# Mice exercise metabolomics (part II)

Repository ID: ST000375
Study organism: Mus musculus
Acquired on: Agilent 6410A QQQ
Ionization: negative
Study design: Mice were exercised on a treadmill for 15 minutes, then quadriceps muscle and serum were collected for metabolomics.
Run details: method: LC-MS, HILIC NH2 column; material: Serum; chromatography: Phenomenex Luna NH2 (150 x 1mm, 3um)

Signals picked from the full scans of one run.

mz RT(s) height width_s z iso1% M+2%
172.960 1070 6.3e3 17 1 14 -
208.936 1072 7.3e3 14 1 15 47
306.079 1074 6.2e3 12 1 20 -
482.973 1076 1.0e4 19 - - -
458.929 1081 6.2e3 27 1 17 55
831.017 1081 5.5e3 22 1 27 -
420.973 1082 1.4e4 25 - - -
386.000 1082 9.2e3 25 - - -
422.965 1082 8.4e3 26 - - -
446.020 1082 4.1e3 21 - - -
502.995 1084 1.1e4 20 1 26 -
384.997 1085 7.1e4 25 - - -
445.017 1087 2.8e4 23 - - -
770.999 1087 9.7e3 21 1 30 24
558.065 1087 7.9e3 19 - - -
386.997 1087 7.6e3 24 1 14 10
755.041 1088 8.9e3 16 1 32 -
425.018 1089 2.9e4 19 1 18 10
1119.045 1089 1.5e4 16 1 45 26
407.004 1089 1.0e4 20 1 18 6
504.985 1089 5.0e3 16 - - -
267.074 1090 7.9e3 17 1 16 -
1103.072 1090 7.1e3 18 1 47 29
718.072 1090 4.4e3 19 - - -
347.041 1091 1.1e6 18 1 12 2
695.088 1091 4.3e5 14 1 23 6
1043.134 1091 9.4e4 13 1 36 11
733.043 1091 6.5e4 19 1 27 14
1081.090 1091 5.7e4 14 1 38 18
135.032 1091 1.3e4 18 - - -
1062.112 1091 4.5e3 11 2 70 -
1065.115 1092 1.2e4 15 1 40 21
211.002 1092 8.4e3 23 - - -
651.131 1093 6.2e4 6 1 28 7
717.069 1093 1.7e4 19 - - -
369.023 1094 1.4e4 21 1 15 3
304.087 1094 5.7e3 8 - - -
637.115 1094 5.3e3 6 1 28 -
285.075 1095 1.8e4 8 1 16 3
271.062 1096 7.9e3 7 - - -
